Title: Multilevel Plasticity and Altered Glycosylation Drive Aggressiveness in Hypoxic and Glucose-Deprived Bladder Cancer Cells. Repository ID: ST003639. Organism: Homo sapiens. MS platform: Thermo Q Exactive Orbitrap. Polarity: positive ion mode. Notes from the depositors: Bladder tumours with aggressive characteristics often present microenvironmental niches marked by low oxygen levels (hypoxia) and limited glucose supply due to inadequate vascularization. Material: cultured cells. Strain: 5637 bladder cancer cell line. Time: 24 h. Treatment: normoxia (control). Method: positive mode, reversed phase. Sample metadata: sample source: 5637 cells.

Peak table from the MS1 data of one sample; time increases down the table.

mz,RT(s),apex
173.9849,62,1.3e5
104.9638,62,1.2e5
110.5222,62,1.1e5
113.9961,62,1.1e5
169.0059,62,1.1e5
155.9933,62,1.0e5
109.0228,62,9.6e4
283.9424,62,7.9e4
273.1671,62,7.7e4
113.9576,62,6.5e4
141.0324,62,6.4e4
77.0212,62,6.1e4
157.0835,63,3.0e5
153.9934,63,2.1e5
93.0133,63,1.9e5
199.1303,63,1.6e5
299.9144,63,1.5e5
90.0088,63,1.2e5
113.9589,63,1.1e5
171.0991,63,9.9e4
136.0347,63,9.9e4
225.1096,63,8.5e4
77.9994,63,7.9e4
220.8909,63,7.4e4
99.5128,63,6.9e4
210.9437,63,6.9e4
97.5150,64,3.0e5
99.0143,64,2.5e5
109.5220,64,1.9e5
88.5098,64,1.3e5
148.9435,64,9.2e4
90.9773,64,8.0e4
141.9644,64,7.5e4
92.5229,64,6.8e4
136.0733,66,1.9e5
116.9863,66,1.2e5
191.1041,66,1.1e5
136.0379,66,1.0e5
218.0506,66,9.6e4
117.9908,66,9.4e4
130.9774,66,9.4e4
115.9625,66,9.4e4
112.9788,66,7.9e4
158.9978,66,7.0e4
186.0087,67,1.9e5
162.9927,67,1.7e5
101.0037,67,1.0e5
237.1460,67,9.7e4
203.9755,67,7.6e4
197.0009,67,7.1e4
183.0628,67,6.8e4
317.1149,68,3.2e5
170.9816,68,1.4e5
175.9419,68,1.2e5
104.1365,68,8.9e4
222.9598,68,7.5e4
189.9590,68,6.8e4
142.0349,68,6.0e4
141.9643,70,9.7e4
215.1254,70,8.1e4
284.8338,70,8.0e4
265.0229,70,7.3e4
293.8553,70,7.2e4
214.0033,70,6.8e4
209.1148,70,6.1e4
166.9432,71,8.6e4
140.1150,71,8.6e4
121.0078,71,6.9e4
139.0743,71,6.7e4
108.9143,71,6.2e4
149.9611,72,1.5e5
238.9276,72,8.5e4
257.0419,72,7.7e4
328.8678,72,7.2e4
261.8877,72,6.4e4
128.9905,72,6.1e4
154.9417,74,3.0e5
137.1325,74,2.3e5
157.1223,74,2.2e5
186.9927,74,2.1e5
129.0911,74,2.0e5
294.8627,74,1.6e5
145.9662,74,1.5e5
105.9353,74,1.5e5
275.8888,74,1.3e5
129.1275,74,1.2e5
186.9561,74,8.2e4
197.1537,74,7.7e4
106.9924,74,7.5e4
260.9247,74,7.4e4
264.0290,74,7.4e4
250.0134,74,7.0e4
190.9872,74,6.4e4
163.9767,74,5.9e4
195.0653,75,3.2e5
125.9613,75,3.2e5
112.9563,75,2.7e5
233.0107,75,2.7e5
371.1011,75,2.2e5
113.0601,75,2.0e5
89.9405,75,2.0e5
135.9455,75,1.9e5
297.0822,75,1.9e5
75.0812,75,1.7e5
129.9543,75,1.7e5
118.9429,75,1.6e5
97.0079,75,1.6e5
131.9671,75,1.4e5
156.9662,75,1.4e5
157.9739,75,1.3e5
117.9461,75,1.2e5
271.2630,75,1.2e5
172.9525,75,1.2e5
99.0446,75,1.2e5
445.1198,75,1.1e5
223.0636,75,1.0e5
83.0498,75,1.0e5
195.1019,75,1.0e5
252.9796,75,9.7e4
174.9851,75,9.7e4
235.1693,75,9.3e4
237.9085,75,7.1e4
193.1588,75,6.5e4
170.1176,75,6.5e4
190.9443,75,6.5e4
162.0550,75,6.3e4
97.1018,75,6.2e4
275.8992,75,5.3e4
223.9194,75,5.1e4
90.9483,76,2.3e5
85.0654,76,2.1e5
145.1223,76,1.8e5
135.1170,76,1.5e5
120.0890,76,1.3e5
89.0604,76,1.2e5
117.0913,76,7.9e4
346.0377,77,3.6e5
362.0103,77,3.1e5
111.0444,77,2.3e5
111.1172,77,2.3e5
202.9874,77,2.2e5
280.9964,77,2.0e5
146.9966,77,1.8e5
205.1951,77,1.6e5
122.0684,77,1.2e5
141.1273,77,1.1e5
91.0548,77,1.1e5
115.1121,77,1.1e5
143.1432,77,9.0e4
107.0707,77,8.3e4
191.0238,77,7.6e4
109.0110,77,7.6e4
249.1849,77,7.6e4
100.0843,77,7.5e4
119.0495,79,3.8e5
322.0768,79,2.8e5
211.0390,79,1.6e5
97.0290,79,9.5e4
160.0685,79,7.0e4
127.0215,80,8.2e4
83.0862,81,1.0e5
146.9816,83,1.2e5
200.9723,83,5.5e4
161.0389,83,5.5e4
148.0184,84,1.9e5
98.9759,84,9.2e4
154.9775,84,7.4e4
236.9385,84,6.8e4
122.0196,85,2.3e5
176.9717,85,1.2e5
215.1642,85,8.4e4
181.1587,85,7.8e4
186.9562,85,7.8e4
179.0719,85,5.6e4
100.0248,86,2.1e5
149.9792,86,5.8e4
427.1083,88,3.4e5
232.0266,88,2.1e5
136.0162,88,1.8e5
216.0543,88,1.4e5
177.0912,88,9.5e4
155.1430,88,6.3e4
108.0448,88,6.1e4
369.0126,89,3.3e5
205.0642,89,3.2e5
213.9796,89,3.0e5
137.0403,89,2.9e5
353.0402,89,2.6e5
99.0141,89,2.5e5
537.1675,89,1.8e5
226.9543,89,7.8e4
193.1588,89,6.9e4
281.1650,89,6.9e4
120.0593,89,5.2e4
111.0099,90,1.2e5
219.1126,90,6.9e4
179.1179,92,1.6e5
222.0185,92,1.3e5
462.1462,92,9.1e4
107.0709,92,6.4e4
